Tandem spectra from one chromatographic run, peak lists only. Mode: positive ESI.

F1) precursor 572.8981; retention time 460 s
idx|mz|abundance
1|83.085|339
2|89.060|706
3|95.086|509
4|111.045|527
5|111.118|482
6|121.100|482
7|122.062|438
8|123.118|339
9|133.086|919
10|144.075|393
11|162.100|339
12|177.114|1000
13|195.972|375
14|213.006|339
15|221.139|411
16|227.132|625
17|283.170|643
18|305.155|420
19|349.180|339
20|393.215|821
21|437.236|500
22|485.354|455
23|501.324|455
24|525.278|384
25|531.349|357
26|569.321|562
27|571.330|420
28|571.397|812

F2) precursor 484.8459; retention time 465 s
idx|mz|abundance
1|81.069|528
2|83.086|444
3|89.059|565
4|97.101|315
5|102.069|333
6|125.093|333
7|133.082|676
8|135.076|306
9|177.090|296
10|177.112|556
11|221.047|352
12|245.243|407
13|261.131|343
14|268.103|287
15|283.185|315
16|313.274|315
17|327.199|315
18|347.172|315
19|379.222|306
20|393.212|537
21|423.346|324
22|437.236|694
23|444.299|287
24|459.292|481
25|479.247|315
26|481.261|1000
27|482.263|380
28|482.364|333

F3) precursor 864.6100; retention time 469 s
idx|mz|abundance
1|89.056|88
2|121.100|83
3|151.150|85
4|169.105|80
5|216.921|80
6|233.082|85
7|250.107|80
8|269.137|80
9|275.196|83
10|291.224|93
11|295.186|88
12|323.185|83
13|351.198|83
14|421.234|93
15|450.289|80
16|461.920|88
17|462.305|80
18|479.085|80
19|484.326|83
20|519.349|85
21|534.332|85
22|541.301|83
23|560.403|85
24|569.215|85
25|587.567|85
26|719.941|83
27|796.894|91
28|864.606|1000

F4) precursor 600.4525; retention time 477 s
idx|mz|abundance
1|140.079|150
2|151.074|133
3|155.105|173
4|166.100|137
5|167.069|150
6|249.144|164
7|272.146|137
8|307.157|142
9|327.208|137
10|331.186|137
11|357.880|150
12|408.241|142
13|411.224|150
14|415.230|115
15|437.209|159
16|596.328|137
17|597.349|142
18|598.398|1000
19|598.899|637
20|600.450|889

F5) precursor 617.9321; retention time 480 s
idx|mz|abundance
1|123.118|255
2|133.087|303
3|168.976|188
4|177.111|385
5|184.892|197
6|225.137|336
7|283.176|240
8|289.161|202
9|289.944|240
10|291.943|202
11|331.955|212
12|351.956|245
13|377.216|192
14|386.258|207
15|391.970|264
16|415.980|317
17|417.263|197
18|421.264|192
19|455.996|399
20|475.997|284
21|477.992|471
22|485.362|245
23|516.359|231
24|538.451|197
25|540.006|1000
26|554.371|192
27|558.009|510
28|615.427|264

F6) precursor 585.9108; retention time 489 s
idx|mz|abundance
1|109.063|706
2|115.076|588
3|117.082|647
4|167.051|608
5|174.012|686
6|178.113|588
7|181.090|588
8|183.185|667
9|209.113|667
10|211.164|608
11|301.115|647
12|317.263|608
13|327.172|686
14|333.172|647
15|366.147|608
16|393.963|804
17|408.937|627
18|499.352|569
19|518.324|588
20|522.408|588
21|541.473|647
22|543.259|1000
23|554.878|549
24|558.016|549
25|583.382|510
26|583.888|431
27|584.393|824

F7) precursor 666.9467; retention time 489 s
idx|mz|abundance
1|87.044|812
2|101.076|227
3|125.081|221
4|151.996|253
5|153.130|253
6|163.115|214
7|181.121|234
8|184.073|1000
9|184.097|344
10|198.082|221
11|198.116|247
12|203.127|467
13|211.096|305
14|215.098|240
15|227.131|350
16|237.100|214
17|453.777|227
18|505.349|377
19|507.285|240
20|613.741|273
21|646.411|266
22|663.432|260
23|663.469|350
24|663.801|234
25|664.324|260
26|664.435|325
27|664.479|357
28|665.336|292

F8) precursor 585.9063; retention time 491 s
idx|mz|abundance
1|145.101|653
2|180.061|694
3|211.098|755
4|233.119|633
5|245.137|775
6|251.084|633
7|255.125|408
8|263.160|531
9|269.154|633
10|284.269|714
11|313.283|612
12|319.201|653
13|333.173|714
14|349.279|612
15|381.249|694
16|383.215|633
17|449.323|469
18|545.377|796
19|553.527|1000
20|558.036|796
21|582.878|939

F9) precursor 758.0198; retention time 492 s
idx|mz|abundance
1|81.069|68
2|97.056|81
3|115.075|74
4|118.091|58
5|137.139|94
6|149.025|63
7|167.107|58
8|186.118|79
9|199.175|68
10|200.866|63
11|227.129|85
12|233.173|135
13|267.269|56
14|279.128|70
15|291.214|90
16|313.198|101
17|333.171|74
18|375.076|58
19|455.178|67
20|490.326|58
21|549.398|56
22|679.444|101
23|710.483|58
24|737.496|67
25|738.501|61
26|755.525|63
27|756.509|61
28|758.016|1000

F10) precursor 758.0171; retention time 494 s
idx|mz|abundance
1|115.072|129
2|117.090|112
3|128.953|162
4|143.069|167
5|145.098|142
6|169.030|154
7|175.134|125
8|228.144|125
9|297.033|133
10|321.230|179
11|331.211|287
12|369.189|129
13|375.222|192
14|389.246|121
15|391.280|171
16|429.261|117
17|447.293|308
18|505.342|196
19|543.356|125
20|564.382|162
21|611.262|125
22|679.455|192
23|687.810|137
24|697.517|129
25|754.501|187
26|755.528|142
27|756.511|167
28|758.021|1000

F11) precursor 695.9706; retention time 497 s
idx|mz|abundance
1|87.044|1000
2|115.076|327
3|119.084|317
4|149.093|298
5|161.087|308
6|167.108|308
7|197.116|596
8|203.128|789
9|215.147|385
10|217.162|385
11|227.130|414
12|263.183|308
13|265.313|327
14|283.272|336
15|291.122|298
16|291.216|308
17|307.151|356
18|325.265|298
19|341.194|298
20|359.195|327
21|407.314|298
22|417.240|308
23|418.246|327
24|465.338|327
25|533.327|539
26|632.404|365
27|693.459|558
28|694.457|433

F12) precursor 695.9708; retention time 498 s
idx|mz|abundance
1|87.043|1000
2|87.063|484
3|88.035|323
4|116.074|333
5|117.065|409
6|117.091|376
7|139.112|344
8|141.049|355
9|143.110|333
10|157.091|365
11|169.088|398
12|203.145|376
13|227.131|430
14|231.168|387
15|261.168|527
16|263.955|355
17|286.982|344
18|341.190|376
19|377.243|333
20|386.090|333
21|443.846|355
22|447.297|333
23|481.049|365
24|533.311|548
25|631.410|516
26|661.422|333
27|693.473|602
28|693.560|344

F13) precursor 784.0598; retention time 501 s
idx|mz|abundance
1|115.078|464
2|117.091|798
3|128.953|393
4|175.134|667
5|177.142|488
6|215.152|607
7|233.173|1000
8|235.124|452
9|244.159|440
10|253.095|405
11|255.161|381
12|286.810|369
13|313.148|476
14|313.194|369
15|343.239|428
16|371.241|464
17|381.393|500
18|390.255|500
19|447.281|452
20|451.185|393
21|505.331|583
22|555.704|417
23|563.382|381
24|603.444|381
25|632.427|381
26|712.492|500
27|737.510|381
28|782.451|393

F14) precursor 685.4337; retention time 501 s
idx|mz|abundance
1|87.070|56
2|89.060|76
3|95.050|46
4|97.089|40
5|125.099|64
6|133.086|64
7|134.089|94
8|135.117|55
9|142.132|42
10|151.106|44
11|170.195|43
12|184.046|42
13|184.890|58
14|193.113|48
15|221.128|58
16|227.212|42
17|235.139|48
18|242.854|42
19|251.081|47
20|276.155|48
21|389.223|43
22|393.778|42
23|407.236|43
24|629.338|42
25|663.401|52
26|667.518|55
27|669.558|48
28|685.433|1000

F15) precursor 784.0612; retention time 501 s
idx|mz|abundance
1|61.916|282
2|99.069|336
3|117.091|682
4|118.094|491
5|124.087|473
6|175.133|1000
7|176.134|418
8|186.127|418
9|215.143|400
10|218.126|291
11|226.951|364
12|227.113|336
13|233.174|854
14|291.217|864
15|293.229|291
16|313.199|664
17|317.082|336
18|331.212|327
19|360.927|291
20|387.120|291
21|389.250|664
22|390.284|400
23|446.304|291
24|491.064|318
25|603.408|400
26|621.423|327
27|665.352|318
28|679.497|345

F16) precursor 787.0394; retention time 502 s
idx|mz|abundance
1|100.035|63
2|139.074|52
3|157.106|60
4|167.089|48
5|175.134|95
6|176.131|57
7|207.110|51
8|217.083|65
9|219.139|49
10|225.077|49
11|227.140|55
12|233.175|160
13|251.129|62
14|255.155|54
15|257.157|49
16|331.204|51
17|342.774|51
18|429.275|62
19|447.299|100
20|461.163|54
21|550.029|51
22|605.893|49
23|679.450|62
24|783.187|59
25|783.539|63
26|783.828|51
27|785.526|92
28|787.039|1000

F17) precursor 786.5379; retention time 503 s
idx|mz|abundance
1|93.068|75
2|109.099|82
3|118.096|73
4|123.115|100
5|124.087|164
6|165.126|80
7|175.134|164
8|181.083|142
9|184.076|84
10|184.887|144
11|224.149|82
12|233.177|132
13|264.079|91
14|273.188|84
15|295.118|78
16|309.896|87
17|351.878|71
18|423.363|78
19|446.435|80
20|447.290|137
21|549.315|87
22|563.381|121
23|596.853|75
24|622.424|94
25|657.352|82
26|738.506|107
27|784.527|89
28|786.538|1000

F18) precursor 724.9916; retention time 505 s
idx|mz|abundance
1|87.043|1000
2|96.089|188
3|99.082|153
4|117.093|314
5|133.090|345
6|201.123|157
7|203.101|183
8|203.126|375
9|213.093|162
10|233.176|179
11|261.174|153
12|279.189|153
13|341.197|192
14|371.237|148
15|399.236|201
16|475.282|162
17|495.261|170
18|519.254|188
19|552.335|214
20|587.541|197
21|652.449|153
22|685.434|406
23|686.441|327
24|704.463|179
25|720.471|162
26|722.504|153
27|722.544|153
28|723.489|201

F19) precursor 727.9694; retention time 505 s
idx|mz|abundance
1|87.043|282
2|88.045|88
3|164.114|81
4|200.122|86
5|228.123|83
6|245.135|72
7|261.174|116
8|267.131|95
9|278.257|76
10|319.128|72
11|319.208|79
12|385.202|86
13|411.228|120
14|418.241|76
15|432.127|81
16|432.276|118
17|650.416|100
18|675.985|81
19|685.263|74
20|685.428|127
21|686.434|90
22|704.462|127
23|720.199|86
24|725.167|72
25|725.487|109
26|725.824|197
27|726.170|104
28|727.971|1000

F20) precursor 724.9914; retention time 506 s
idx|mz|abundance
1|87.042|1000
2|87.972|286
3|88.044|236
4|117.090|821
5|145.086|329
6|157.081|236
7|161.041|243
8|175.132|307
9|181.081|250
10|200.119|471
11|203.128|764
12|207.132|243
13|233.175|607
14|249.154|236
15|261.169|336
16|291.194|264
17|357.191|250
18|386.963|322
19|413.256|243
20|422.752|243
21|452.294|286
22|457.305|243
23|601.420|293
24|675.576|243
25|685.437|586
26|698.406|293
27|706.148|271
28|723.341|457

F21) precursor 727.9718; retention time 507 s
idx|mz|abundance
1|87.044|160
2|88.050|120
3|109.026|107
4|115.074|98
5|117.095|110
6|139.074|98
7|145.086|160
8|159.114|98
9|169.121|113
10|190.018|113
11|203.134|153
12|218.123|101
13|227.206|110
14|239.126|120
15|256.159|141
16|271.269|120
17|314.202|107
18|325.122|113
19|333.197|123
20|341.194|129
21|368.957|98
22|401.238|160
23|534.326|110
24|591.378|163
25|675.447|113
26|685.442|193
27|686.440|319
28|727.969|1000

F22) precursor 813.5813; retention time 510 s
idx|mz|abundance
1|101.098|283
2|108.864|244
3|115.076|315
4|117.091|1000
5|118.093|291
6|149.096|291
7|151.138|244
8|175.131|882
9|186.124|504
10|208.054|283
11|230.747|268
12|233.172|764
13|245.168|283
14|273.208|252
15|307.259|362
16|313.151|276
17|371.236|252
18|374.136|260
19|389.259|441
20|410.288|260
21|487.318|370
22|503.321|323
23|505.338|252
24|507.205|268
25|563.382|386
26|624.449|276
27|679.468|386
28|810.881|291

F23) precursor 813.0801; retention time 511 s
idx|mz|abundance
1|101.106|260
2|115.077|463
3|117.089|902
4|133.088|260
5|175.133|1000
6|176.138|374
7|177.089|260
8|184.076|268
9|215.142|309
10|233.174|772
11|255.153|358
12|291.221|415
13|313.197|366
14|331.213|374
15|360.241|293
16|390.247|439
17|429.288|317
18|447.294|406
19|448.305|301
20|505.340|317
21|585.885|268
22|603.407|333
23|621.425|602
24|737.508|358
25|810.367|301
26|810.579|358
27|810.872|691
28|811.488|276

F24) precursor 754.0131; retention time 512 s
idx|mz|abundance
1|87.019|297
2|87.044|1000
3|115.075|228
4|117.093|297
5|135.078|209
6|152.965|253
7|175.132|215
8|191.903|247
9|203.127|614
10|205.134|203
11|231.162|196
12|256.082|266
13|280.965|253
14|281.125|209
15|337.116|272
16|341.192|228
17|362.222|209
18|399.236|272
19|417.248|361
20|447.344|209
21|457.274|228
22|475.291|551
23|515.323|234
24|621.487|203
25|631.398|228
26|661.377|215
27|728.625|285
28|750.471|215

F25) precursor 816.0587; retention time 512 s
idx|mz|abundance
1|117.091|191
2|157.125|95
3|175.133|187
4|195.100|67
5|233.172|102
6|295.895|75
7|313.198|70
8|331.196|63
9|332.267|56
10|346.204|65
11|355.120|65
12|363.227|63
13|402.719|67
14|446.289|60
15|447.294|95
16|449.224|60
17|488.327|96
18|563.384|98
19|564.378|75
20|675.453|63
21|679.384|72
22|679.471|75
23|680.461|63
24|737.498|56
25|777.532|67
26|795.539|67
27|799.399|58
28|816.058|1000

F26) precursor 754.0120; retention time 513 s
idx|mz|abundance
1|87.044|1000
2|89.051|147
3|117.090|179
4|145.081|135
5|157.125|214
6|175.130|187
7|182.880|127
8|200.116|127
9|203.127|734
10|204.125|187
11|215.162|210
12|231.177|147
13|233.175|202
14|261.170|151
15|279.181|135
16|319.212|171
17|327.096|143
18|341.186|182
19|417.241|171
20|462.297|143
21|475.287|175
22|573.371|167
23|650.416|194
24|707.445|167
25|708.444|159
26|712.848|139
27|733.535|147
28|751.496|151

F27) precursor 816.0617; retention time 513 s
idx|mz|abundance
1|87.042|62
2|117.089|69
3|157.102|115
4|158.121|64
5|175.130|57
6|204.960|55
7|233.171|79
8|309.192|59
9|312.306|57
10|313.199|77
11|372.251|84
12|429.277|62
13|447.294|128
14|559.362|113
15|563.366|119
16|572.194|59
17|603.400|86
18|621.412|69
19|622.445|71
20|641.417|64
21|661.465|77
22|679.460|93
23|680.411|62
24|738.493|69
25|793.430|62
26|813.557|75
27|814.553|241
28|816.058|1000

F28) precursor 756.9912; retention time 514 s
idx|mz|abundance
1|87.044|252
2|88.046|58
3|115.069|53
4|142.943|55
5|145.084|55
6|193.094|52
7|203.126|127
8|235.032|55
9|242.852|67
10|299.065|57
11|307.133|102
12|340.922|63
13|359.206|80
14|417.051|57
15|417.236|73
16|423.309|53
17|457.280|58
18|475.291|105
19|515.332|97
20|533.333|83
21|631.370|58
22|631.408|77
23|707.450|63
24|733.500|78
25|733.826|62
26|735.008|57
27|753.564|65
28|756.994|1000

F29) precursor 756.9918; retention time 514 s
idx|mz|abundance
1|87.044|306
2|95.048|83
3|100.961|76
4|101.069|78
5|145.084|100
6|147.116|81
7|150.097|86
8|195.972|83
9|198.079|88
10|203.127|186
11|227.140|78
12|233.079|81
13|263.962|81
14|280.978|86
15|287.116|83
16|300.956|86
17|338.111|76
18|341.185|78
19|349.186|78
20|411.830|88
21|417.237|176
22|475.292|125
23|522.044|81
24|533.330|108
25|580.354|81
26|733.071|81
27|733.995|108
28|756.992|1000

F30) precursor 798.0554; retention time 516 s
idx|mz|abundance
1|87.042|301
2|97.064|320
3|115.072|398
4|117.090|1000
5|176.133|350
6|184.890|311
7|185.123|311
8|204.140|311
9|233.182|340
10|236.099|301
11|244.131|437
12|283.155|408
13|291.217|543
14|314.195|301
15|371.244|417
16|417.250|408
17|427.241|408
18|429.289|311
19|438.788|330
20|439.306|350
21|483.376|311
22|505.345|350
23|522.973|359
24|690.252|369
25|713.959|311
26|794.131|340
27|795.483|340
28|795.560|311

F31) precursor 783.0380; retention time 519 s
idx|mz|abundance
1|87.044|796
2|115.076|347
3|123.120|218
4|127.081|211
5|176.141|306
6|184.078|224
7|199.168|238
8|203.127|1000
9|211.132|231
10|213.972|218
11|227.201|354
12|233.180|259
13|283.155|313
14|287.177|265
15|291.220|252
16|297.992|218
17|359.200|299
18|379.191|218
19|417.245|605
20|418.253|218
21|475.296|388
22|533.322|252
23|577.503|224
24|707.460|395
25|728.501|224
26|765.729|265
27|779.496|272
28|780.533|238

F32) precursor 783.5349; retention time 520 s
idx|mz|abundance
1|87.043|1000
2|121.099|206
3|145.086|309
4|157.121|292
5|162.907|206
6|175.133|389
7|197.111|200
8|203.127|886
9|204.125|274
10|213.049|229
11|233.174|206
12|258.167|206
13|261.167|480
14|341.193|349
15|342.194|263
16|360.226|246
17|457.207|257
18|516.333|269
19|533.309|326
20|559.512|251
21|587.553|206
22|589.379|263
23|617.278|206
24|708.446|217
25|762.520|251
26|765.503|292
27|780.445|229
28|781.421|206

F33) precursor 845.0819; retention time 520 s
idx|mz|abundance
1|101.061|45
2|111.082|45
3|117.088|54
4|149.096|45
5|175.134|149
6|186.126|53
7|187.000|48
8|233.173|106
9|255.153|67
10|291.209|50
11|307.149|65
12|312.038|45
13|313.205|71
14|389.256|61
15|391.276|58
16|428.953|52
17|429.283|46
18|433.220|44
19|447.284|73
20|505.336|48
21|545.359|44
22|559.515|86
23|563.385|73
24|564.396|44
25|621.363|53
26|679.447|50
27|843.564|70
28|845.080|1000

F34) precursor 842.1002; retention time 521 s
idx|mz|abundance
1|87.044|450
2|117.091|542
3|157.122|325
4|166.099|308
5|175.130|433
6|176.136|383
7|186.125|433
8|215.142|292
9|233.176|917
10|255.063|292
11|291.216|492
12|313.202|350
13|332.216|317
14|360.246|342
15|389.250|617
16|429.275|317
17|447.295|517
18|487.318|542
19|505.329|383
20|559.516|358
21|560.519|367
22|563.374|358
23|621.418|1000
24|630.619|300
25|679.460|467
26|680.464|308
27|737.499|458
28|770.072|333

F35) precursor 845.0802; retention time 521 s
idx|mz|abundance
1|99.083|51
2|117.091|190
3|169.034|52
4|175.130|118
5|186.124|65
6|200.122|52
7|233.175|77
8|234.187|56
9|253.927|54
10|283.259|54
11|291.218|116
12|331.211|69
13|388.237|59
14|389.252|80
15|447.297|54
16|448.295|60
17|503.310|52
18|505.324|70
19|559.509|87
20|563.374|85
21|656.040|56
22|679.455|78
23|680.467|114
24|739.509|67
25|795.532|77
26|841.573|77
27|843.568|185
28|845.084|1000

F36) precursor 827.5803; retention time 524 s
idx|mz|abundance
1|87.044|1000
2|88.046|459
3|101.070|514
4|115.076|446
5|133.083|446
6|145.084|743
7|157.103|514
8|161.117|487
9|168.095|459
10|191.137|473
11|195.974|784
12|197.114|487
13|261.175|567
14|295.899|527
15|313.198|608
16|319.222|446
17|343.215|487
18|401.254|446
19|417.254|824
20|429.278|446
21|525.359|459
22|533.326|784
23|539.390|554
24|561.347|622
25|582.881|541
26|591.373|459
27|824.119|459
28|827.583|662

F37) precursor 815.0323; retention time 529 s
idx|mz|abundance
1|87.044|205
2|115.075|66
3|116.078|60
4|117.095|74
5|155.103|58
6|161.117|55
7|197.019|60
8|200.120|53
9|203.129|215
10|204.135|74
11|255.164|118
12|258.161|103
13|261.170|78
14|295.899|55
15|303.008|66
16|342.195|94
17|367.208|55
18|417.247|105
19|475.295|58
20|533.314|74
21|573.395|53
22|591.377|74
23|687.440|58
24|707.449|55
25|786.032|55
26|812.239|60
27|812.562|65
28|815.037|1000

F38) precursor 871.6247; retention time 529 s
idx|mz|abundance
1|101.064|298
2|115.078|298
3|117.090|702
4|118.091|234
5|157.120|454
6|175.132|1000
7|178.893|277
8|182.891|241
9|183.026|234
10|197.111|241
11|233.170|617
12|244.164|270
13|291.214|518
14|313.196|326
15|387.237|255
16|389.253|503
17|447.294|496
18|487.320|284
19|506.331|312
20|514.840|270
21|619.398|362
22|621.414|433
23|661.404|312
24|737.505|262
25|781.488|241
26|795.552|426
27|802.893|255
28|854.580|354

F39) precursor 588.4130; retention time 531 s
idx|mz|abundance
1|109.101|569
2|152.006|508
3|163.151|554
4|175.133|969
5|181.048|508
6|233.182|754
7|295.892|538
8|305.178|538
9|307.188|908
10|313.200|1000
11|318.175|523
12|323.193|508
13|331.199|569
14|371.241|615
15|372.244|508
16|409.260|585
17|487.359|646
18|505.332|769
19|543.252|523
20|546.499|538
21|564.380|692
22|583.385|523
23|585.439|631

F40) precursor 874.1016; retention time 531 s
idx|mz|abundance
1|115.074|96
2|117.089|222
3|133.090|73
4|157.122|90
5|175.132|206
6|186.124|151
7|189.094|94
8|233.174|90
9|313.199|94
10|371.232|96
11|389.250|111
12|447.294|136
13|545.376|69
14|563.382|67
15|565.369|69
16|619.482|67
17|621.418|82
18|622.423|82
19|649.020|67
20|679.460|67
21|680.457|69
22|737.495|86
23|795.535|84
24|824.828|69
25|870.247|92
26|870.594|67
27|872.574|101
28|874.099|1000

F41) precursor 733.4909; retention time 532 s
idx|mz|abundance
1|87.044|71
2|99.083|73
3|115.079|73
4|145.087|66
5|157.121|93
6|177.110|75
7|198.130|64
8|216.921|66
9|255.152|83
10|256.152|66
11|258.164|83
12|265.148|87
13|269.066|68
14|280.164|64
15|292.044|71
16|295.909|75
17|309.238|68
18|370.735|68
19|371.237|118
20|389.245|73
21|417.239|81
22|427.263|104
23|589.478|73
24|597.413|81
25|649.391|89
26|710.988|89
27|731.544|77
28|733.482|1000

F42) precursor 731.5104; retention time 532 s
idx|mz|abundance
1|99.081|337
2|115.074|368
3|117.090|1000
4|137.132|326
5|146.098|389
6|157.121|958
7|175.124|337
8|184.891|463
9|197.114|368
10|215.163|495
11|229.153|379
12|273.207|568
13|274.229|347
14|291.219|347
15|302.859|368
16|353.153|326
17|353.228|379
18|371.244|642
19|465.364|337
20|469.316|337
21|501.395|337
22|563.486|337
23|678.444|347
24|711.509|347
25|727.480|358
26|728.458|432
27|728.975|368
28|729.492|526

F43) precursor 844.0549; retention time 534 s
idx|mz|abundance
1|87.022|41
2|87.043|178
3|88.048|66
4|117.087|62
5|145.083|52
6|186.126|68
7|200.122|39
8|203.127|135
9|204.130|41
10|291.224|39
11|341.196|69
12|359.205|56
13|399.230|39
14|416.251|41
15|467.290|46
16|475.292|47
17|543.463|39
18|591.373|56
19|631.425|38
20|650.401|44
21|754.535|39
22|765.499|53
23|820.542|46
24|824.557|76
25|841.569|83
26|842.070|53
27|842.530|50
28|844.054|1000

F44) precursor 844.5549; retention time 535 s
idx|mz|abundance
1|87.043|196
2|88.048|118
3|147.016|62
4|159.119|77
5|171.186|69
6|200.128|75
7|203.127|273
8|261.167|122
9|262.174|69
10|273.188|65
11|301.166|65
12|303.125|73
13|341.195|95
14|400.233|88
15|429.304|64
16|531.303|75
17|573.359|71
18|591.371|75
19|631.405|64
20|808.041|67
21|815.019|67
22|820.560|123
23|821.064|77
24|824.522|67
25|840.901|71
26|841.573|80
27|842.088|75
28|844.561|1000

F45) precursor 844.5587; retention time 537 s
idx|mz|abundance
1|87.042|175
2|121.032|121
3|121.923|128
4|147.024|115
5|167.048|128
6|173.162|128
7|177.115|118
8|203.126|219
9|225.125|115
10|227.140|118
11|257.077|115
12|285.883|162
13|319.173|125
14|341.205|205
15|417.019|145
16|417.249|236
17|436.239|135
18|473.274|172
19|475.286|259
20|603.410|121
21|628.067|131
22|649.400|185
23|655.597|121
24|689.452|125
25|747.493|125
26|823.548|165
27|841.069|135
28|844.557|1000

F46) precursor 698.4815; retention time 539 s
idx|mz|abundance
1|141.094|69
2|141.968|98
3|147.013|73
4|149.130|82
5|163.002|62
6|173.153|56
7|190.018|51
8|227.083|71
9|232.201|69
10|233.028|76
11|281.275|67
12|295.901|47
13|297.171|98
14|363.876|71
15|372.235|69
16|428.018|82
17|439.231|89
18|483.888|73
19|543.386|56
20|552.980|71
21|561.507|67
22|605.481|67
23|677.582|45
24|695.434|87
25|696.479|67
26|696.557|45
27|698.484|1000

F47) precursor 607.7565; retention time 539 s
idx|mz|abundance
1|117.093|438
2|153.017|438
3|167.061|425
4|170.039|479
5|173.133|425
6|175.132|1000
7|176.144|425
8|191.027|603
9|233.177|616
10|255.165|397
11|271.157|479
12|313.217|452
13|329.207|438
14|383.207|411
15|429.286|603
16|437.251|411
17|443.301|452
18|445.278|425
19|447.289|425
20|467.837|411
21|487.852|521
22|495.336|438
23|505.334|849
24|524.345|466
25|561.427|548
26|584.410|616
27|588.877|452
28|605.429|411

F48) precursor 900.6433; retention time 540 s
idx|mz|abundance
1|115.074|354
2|117.087|427
3|143.114|188
4|175.134|849
5|186.121|333
6|193.119|266
7|203.129|172
8|233.173|1000
9|244.164|188
10|283.262|245
11|291.212|260
12|313.204|224
13|318.918|182
14|330.983|198
15|349.256|391
16|389.254|432
17|451.282|198
18|488.344|198
19|505.339|224
20|545.356|219
21|563.383|177
22|616.453|219
23|679.458|302
24|737.500|229
25|745.846|229
26|807.119|177
27|853.591|240
28|894.708|198

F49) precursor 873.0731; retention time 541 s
idx|mz|abundance
1|87.044|390
2|88.048|48
3|117.091|122
4|151.116|60
5|169.031|47
6|191.013|49
7|200.116|55
8|203.128|246
9|233.181|74
10|261.173|70
11|293.915|49
12|341.198|70
13|373.212|54
14|388.049|51
15|399.234|83
16|417.242|51
17|423.444|51
18|475.275|60
19|621.313|47
20|624.727|54
21|649.423|51
22|762.482|60
23|844.070|52
24|850.074|55
25|870.094|55
26|870.578|51
27|871.101|108
28|873.076|1000

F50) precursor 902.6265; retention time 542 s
idx|mz|abundance
1|118.093|78
2|151.998|78
3|165.128|92
4|184.914|85
5|233.181|398
6|235.173|97
7|239.092|130
8|261.187|78
9|289.219|76
10|291.215|102
11|322.978|85
12|389.258|95
13|407.199|88
14|447.301|118
15|487.322|109
16|542.391|81
17|563.373|88
18|575.691|78
19|586.926|76
20|621.440|147
21|680.479|88
22|733.557|85
23|737.495|149
24|795.546|128
25|796.561|128
26|872.576|109
27|899.964|78
28|902.618|1000

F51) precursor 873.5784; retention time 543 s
idx|mz|abundance
1|87.043|242
2|87.975|65
3|117.088|55
4|157.121|60
5|203.126|217
6|233.023|61
7|255.151|55
8|258.162|56
9|261.170|144
10|283.145|60
11|319.212|63
12|341.191|89
13|342.197|71
14|359.206|98
15|408.213|56
16|417.246|70
17|457.277|68
18|475.291|106
19|533.327|88
20|615.575|70
21|706.037|60
22|707.434|76
23|708.453|56
24|787.925|65
25|870.596|96
26|871.108|66
27|871.485|63
28|873.577|1000

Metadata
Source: Homo sapiens
Instrument: maXis
Study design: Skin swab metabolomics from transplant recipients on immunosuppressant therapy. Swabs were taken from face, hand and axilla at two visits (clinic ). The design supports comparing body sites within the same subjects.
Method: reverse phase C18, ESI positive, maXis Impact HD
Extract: methanol 100%
Material: hand skin swab
Treatment: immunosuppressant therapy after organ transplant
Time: clinic visit
Side: Left
Clinical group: transplant recipients, chronic illness
Dataset: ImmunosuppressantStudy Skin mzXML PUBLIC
